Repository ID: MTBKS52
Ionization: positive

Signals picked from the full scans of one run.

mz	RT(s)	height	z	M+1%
686.668	938	2.1e1	-	-
655.405	938	1.9e1	-	-
616.407	939	8.3e1	-	-
383.266	939	6.6e1	-	-
648.645	939	4.6e1	-	-
665.405	939	3.8e1	-	-
451.278	939	3.0e1	-	-
528.545	939	2.2e1	-	-
670.623	939	2.2e1	-	-
615.576	939	2.0e1	-	-
441.290	939	2.0e1	-	-
615.405	939	8.4e1	-	-
536.522	939	5.5e1	1	52
606.601	939	5.4e1	-	-
646.625	939	5.3e1	-	-
186.983	939	4.2e1	-	-
512.518	939	4.2e1	-	-
316.203	939	3.3e1	-	-
603.567	939	3.2e1	-	-
451.284	939	3.1e1	-	-
471.246	939	3.1e1	-	-
146.982	939	2.8e1	-	-
690.693	939	2.7e1	-	-
449.264	939	2.3e1	-	-
632.403	939	2.2e1	-	-
597.620	939	2.1e1	-	-
689.420	939	1.9e1	-	-
608.603	940	5.3e1	-	-
522.503	940	4.5e1	-	-
406.329	940	4.3e1	-	-
181.122	940	3.7e1	-	-
508.479	940	3.4e1	-	-
567.562	940	3.3e1	-	-
673.418	940	2.3e1	-	-
482.469	940	2.2e1	-	-
243.884	940	5.4e1	-	-
560.511	940	4.2e1	-	-
315.196	940	3.2e1	-	-
628.589	940	2.7e1	-	-
526.537	941	4.2e1	-	-
646.636	941	3.7e1	-	-
542.563	941	2.6e1	-	-
158.966	941	2.0e1	-	-
337.277	941	2.0e1	-	-
638.657	941	3.4e1	-	-
496.485	941	3.2e1	-	-
532.486	941	3.1e1	-	-
600.557	941	3.0e1	-	-
609.618	941	3.0e1	-	-
115.964	941	3.0e1	-	-
591.568	941	2.8e1	-	-
619.590	941	2.7e1	-	-
549.509	941	2.1e1	-	-
492.453	941	1.9e1	-	-
607.588	942	3.7e1	-	-
658.622	942	3.5e1	-	-
635.632	942	2.9e1	-	-
563.539	942	2.8e1	-	-
453.784	942	2.2e1	-	-
718.707	942	2.2e1	-	-
645.606	942	2.0e1	-	-
604.577	942	6.1e1	-	-
520.492	942	2.9e1	-	-
686.650	942	2.6e1	-	-
531.402	943	6.0e1	-	-
406.333	943	5.5e1	-	-
589.547	943	2.8e1	-	-
570.499	943	2.5e1	-	-
648.636	943	5.3e1	-	-
534.503	943	4.2e1	-	-
138.981	943	2.8e1	-	-
165.992	943	2.7e1	-	-
621.625	943	2.7e1	-	-
700.663	943	2.2e1	-	-
245.880	943	2.0e1	-	-
580.571	944	7.1e1	-	-
576.544	944	6.4e1	-	-
338.341	944	5.9e1	1	24
616.577	944	4.5e1	-	-
664.669	944	4.1e1	-	-
647.626	944	2.6e1	-	-
716.706	944	2.5e1	-	-
545.346	944	2.5e1	-	-
665.685	944	2.3e1	-	-
561.531	944	2.0e1	-	-
619.606	944	3.6e1	-	-
628.575	944	3.0e1	-	-
523.503	944	2.6e1	-	-
284.912	944	2.5e1	-	-
506.464	944	2.4e1	-	-
555.571	944	2.4e1	-	-
365.267	945	4.6e1	-	-
614.572	945	3.8e1	-	-
546.502	945	3.2e1	-	-
555.561	945	2.9e1	-	-
547.503	945	2.4e1	-	-
673.647	945	2.1e1	-	-
652.676	945	3.5e1	-	-
690.681	945	3.0e1	-	-
645.619	945	2.6e1	-	-
596.608	946	5.9e1	-	-
186.981	946	4.0e1	-	-
674.658	946	3.4e1	1	63
637.638	946	3.1e1	-	-
607.601	946	2.9e1	-	-
688.674	946	3.0e1	-	-
679.694	946	2.3e1	-	-
554.557	947	5.6e1	-	-
541.550	947	2.1e1	-	-
694.718	947	1.9e1	-	-
617.425	947	4.0e1	-	-
508.476	947	3.5e1	-	-
633.619	947	3.3e1	-	-
927.248	947	2.2e1	-	-
511.497	947	2.0e1	-	-
576.552	948	7.4e1	-	-
608.609	948	6.8e1	-	-
644.607	948	3.9e1	-	-
652.668	948	3.2e1	-	-
607.593	948	3.1e1	-	-
663.674	948	2.6e1	-	-
659.634	948	2.6e1	-	-
514.533	948	2.2e1	-	-
513.526	948	1.9e1	-	-
602.563	948	6.0e1	-	-
644.615	948	5.0e1	-	-
570.587	948	3.2e1	-	-
601.430	948	3.0e1	-	-
569.588	948	2.7e1	-	-
531.269	948	2.0e1	-	-
580.580	949	7.2e1	-	-
622.631	949	6.3e1	-	-
526.532	949	4.3e1	1	44
338.336	949	4.0e1	-	-
534.498	949	3.6e1	-	-
553.553	949	3.5e1	-	-
692.703	949	2.9e1	-	-
615.400	949	2.7e1	-	-
652.656	949	2.7e1	-	-
584.600	949	2.7e1	-	-
598.620	949	2.6e1	-	-
702.691	949	2.4e1	-	-
226.955	949	2.1e1	-	-
590.558	949	6.8e1	-	-
536.519	949	5.7e1	-	-
650.655	949	5.5e1	-	-
471.245	949	4.1e1	-	-
356.188	949	4.1e1	-	-
441.297	949	3.9e1	-	-
603.556	949	3.3e1	-	-
273.166	949	2.6e1	-	-
970.605	949	2.1e1	-	-
620.610	950	7.0e1	-	-
976.575	950	6.3e1	-	-
588.542	950	4.4e1	-	-
664.681	950	4.1e1	-	-
223.989	950	3.2e1	-	-
494.465	950	2.9e1	-	-
498.505	950	2.8e1	-	-
561.523	950	2.5e1	-	-
451.294	950	2.1e1	-	-
493.232	950	1.9e1	-	-
552.548	950	8.2e1	-	-
354.194	950	7.7e1	-	-
586.531	950	3.4e1	-	-
731.415	950	3.2e1	-	-
570.603	950	3.2e1	-	-
524.417	950	2.9e1	-	-
520.481	950	2.8e1	-	-
640.680	950	2.2e1	-	-
615.555	950	2.1e1	-	-
708.724	950	1.9e1	-	-
144.984	951	5.9e1	-	-
243.887	951	4.4e1	-	-
593.582	951	3.9e1	-	-
673.644	951	2.2e1	-	-
519.463	951	1.9e1	-	-
687.658	951	1.9e1	-	-
604.577	951	6.3e1	-	-
143.963	951	6.0e1	-	-
529.370	951	4.8e1	-	-
674.649	951	3.7e1	-	-
539.531	951	3.1e1	-	-
112.089	951	2.2e1	-	-
530.261	951	2.1e1	-	-
698.653	951	1.9e1	-	-
441.315	952	6.7e1	-	-
576.540	952	6.1e1	-	-
567.572	952	4.1e1	-	-
512.512	952	3.9e1	-	-
482.474	952	2.3e1	-	-
564.552	952	7.1e1	-	-
592.574	952	7.0e1	-	-
610.626	952	4.8e1	-	-
630.592	952	4.4e1	-	-
510.495	952	4.1e1	-	-
624.644	952	4.0e1	-	-
540.544	953	5.3e1	-	-
660.642	953	4.7e1	-	-
534.508	953	3.9e1	-	-
635.622	953	3.8e1	-	-
658.630	953	3.6e1	-	-
623.637	953	2.9e1	-	-
583.602	953	2.4e1	-	-
639.655	953	2.4e1	-	-
644.615	953	3.6e1	-	-
563.539	953	3.1e1	-	-
617.572	953	3.1e1	-	-
338.342	953	2.7e1	-	-
562.536	954	5.2e1	-	-
143.960	954	5.1e1	-	-
509.424	954	4.4e1	-	-
537.515	954	3.2e1	-	-
672.644	954	3.2e1	-	-
535.500	954	2.6e1	-	-
471.329	954	2.0e1	-	-
485.339	954	6.4e1	-	-
700.664	954	2.5e1	-	-
927.253	954	2.4e1	-	-
597.613	954	2.3e1	-	-
284.906	954	1.9e1	-	-
604.581	955	6.7e1	-	-
633.409	955	4.9e1	1	43
676.665	955	3.5e1	-	-
651.656	955	3.3e1	-	-
612.640	955	2.6e1	-	-
165.993	955	2.2e1	-	-
715.189	955	2.0e1	-	-
524.516	955	5.0e1	-	-
827.486	955	4.2e1	-	-
616.417	955	3.5e1	-	-
529.251	955	2.7e1	-	-
704.706	955	2.6e1	-	-
575.529	955	2.4e1	-	-
619.446	955	2.2e1	-	-
142.988	955	2.0e1	-	-
590.565	956	6.5e1	-	-
646.623	956	4.6e1	-	-
621.611	956	4.1e1	-	-
471.251	956	3.6e1	-	-
600.548	956	3.6e1	-	-
565.555	956	3.3e1	-	-
663.651	956	2.9e1	-	-
645.604	956	2.6e1	-	-
625.649	956	2.6e1	-	-
482.461	956	2.2e1	-	-
339.182	956	1.9e1	-	-
624.629	956	5.1e1	-	-
664.667	956	4.8e1	-	-
609.609	956	4.7e1	-	-
140.998	956	4.5e1	-	-
548.516	956	4.4e1	-	-
546.499	956	3.2e1	-	-
520.489	956	3.0e1	-	-
419.302	956	2.7e1	-	-
515.354	956	2.6e1	-	-
615.564	956	2.5e1	-	-
496.486	956	2.4e1	-	-
514.525	956	2.2e1	-	-
679.680	956	2.1e1	-	-
594.596	957	7.7e1	-	-
576.549	957	6.5e1	-	-
616.578	957	4.7e1	-	-
593.572	957	4.4e1	-	-
591.559	957	4.1e1	-	-
686.652	957	2.9e1	-	-
273.170	957	2.7e1	-	-
223.987	957	2.4e1	-	-
643.593	957	2.0e1	-	-
596.605	957	5.6e1	-	-
507.265	957	5.5e1	-	-
581.578	957	5.0e1	-	-
603.561	957	3.9e1	-	-
633.601	957	3.7e1	-	-
498.498	957	3.0e1	-	-
556.579	957	2.9e1	-	-
383.276	957	2.8e1	-	-
720.739	957	2.4e1	-	-
829.496	957	2.4e1	-	-
629.578	957	2.3e1	-	-
732.731	957	2.1e1	-	-
606.593	958	7.8e1	-	-
618.594	958	6.4e1	-	-
397.290	958	5.9e1	-	-
591.570	958	4.1e1	-	-
690.689	958	4.0e1	-	-
518.466	958	3.1e1	-	-
684.648	958	2.8e1	-	-
471.335	958	2.5e1	-	-
103.959	958	2.1e1	-	-
578.568	958	7.7e1	-	-
605.576	958	3.7e1	-	-
688.667	958	3.4e1	-	-
614.559	958	3.2e1	-	-
532.487	958	2.9e1	-	-
774.514	958	2.7e1	-	-
611.473	959	6.5e1	-	-
644.610	959	5.2e1	-	-
652.660	959	3.8e1	-	-
621.622	959	3.4e1	-	-
675.653	959	2.9e1	-	-
541.559	959	2.7e1	-	-
649.658	959	2.6e1	-	-
647.628	959	2.5e1	-	-
443.325	959	2.3e1	-	-
671.632	959	2.3e1	-	-
527.537	959	2.1e1	-	-
733.429	959	1.9e1	-	-
441.313	959	8.6e1	-	-
564.549	959	7.0e1	-	-
773.522	959	5.4e1	-	-
553.553	959	4.2e1	-	-
628.578	959	4.2e1	-	-
658.620	959	3.9e1	-	-
702.680	959	3.5e1	-	-
686.666	959	3.1e1	-	-
572.516	959	2.7e1	-	-
673.653	959	2.0e1	-	-
550.533	960	6.5e1	-	-
143.962	960	5.9e1	-	-
650.664	960	5.5e1	-	-
676.677	960	5.3e1	-	-
589.544	960	3.2e1	-	-
586.532	960	3.1e1	-	-
637.650	960	2.9e1	-	-
881.509	960	2.7e1	-	-
578.562	960	7.8e1	1	58
660.641	960	5.6e1	-	-
596.611	960	5.4e1	1	43
536.512	960	4.9e1	-	-
551.533	960	3.8e1	-	-
510.497	960	3.6e1	1	53
549.520	960	2.4e1	-	-
635.623	961	3.9e1	-	-
734.748	961	2.2e1	-	-
575.538	961	2.2e1	-	-
561.511	961	2.1e1	-	-
666.678	961	3.6e1	-	-
574.531	961	3.5e1	-	-
692.687	961	3.5e1	-	-
551.534	961	3.1e1	-	-
642.604	961	3.0e1	-	-
570.604	961	2.3e1	-	-
588.540	962	4.4e1	-	-
522.493	962	3.8e1	-	-
508.483	962	3.7e1	1	54
631.394	962	3.0e1	-	-
639.391	962	2.8e1	-	-
625.655	962	2.7e1	-	-
316.208	962	2.4e1	-	-
700.681	962	2.3e1	-	-
506.476	962	2.2e1	-	-
649.408	962	8.7e1	1	60
383.260	962	7.4e1	-	-
610.622	962	5.3e1	-	-
181.124	962	4.9e1	-	-
451.286	962	4.7e1	1	43
317.207	962	4.5e1	-	-
546.501	962	3.4e1	-	-
512.514	962	3.4e1	-	-
662.413	962	3.1e1	-	-
315.199	962	2.9e1	-	-
382.250	962	2.7e1	-	-
434.280	962	2.6e1	-	-
182.962	962	2.5e1	-	-
542.556	962	2.2e1	-	-
435.290	963	7.0e1	-	-
638.659	963	4.7e1	-	-
467.280	963	4.6e1	-	-
560.511	963	3.9e1	-	-
680.693	963	2.9e1	-	-
651.670	963	2.9e1	-	-
284.187	963	2.6e1	-	-
532.478	963	2.1e1	-	-
479.275	963	2.1e1	-	-
636.631	963	4.9e1	-	-
560.521	963	3.8e1	-	-
381.243	963	3.6e1	-	-
226.953	963	3.1e1	-	-
485.345	963	3.1e1	-	-
645.598	963	2.8e1	-	-
539.538	963	2.7e1	-	-
275.274	964	5.9e1	-	-
397.287	964	5.1e1	-	-
632.600	964	5.1e1	-	-
439.265	964	4.8e1	-	-
642.585	964	4.4e1	-	-
408.275	964	2.5e1	-	-
569.392	964	2.1e1	-	-
643.604	964	2.0e1	-	-
624.641	964	4.3e1	-	-
591.555	964	3.7e1	-	-
692.700	964	3.0e1	-	-
243.889	964	2.9e1	-	-
484.483	964	2.5e1	-	-
145.955	964	2.3e1	-	-
226.215	964	2.0e1	-	-
332.293	965	6.9e1	-	-
562.529	965	6.5e1	-	-
636.644	965	5.4e1	-	-
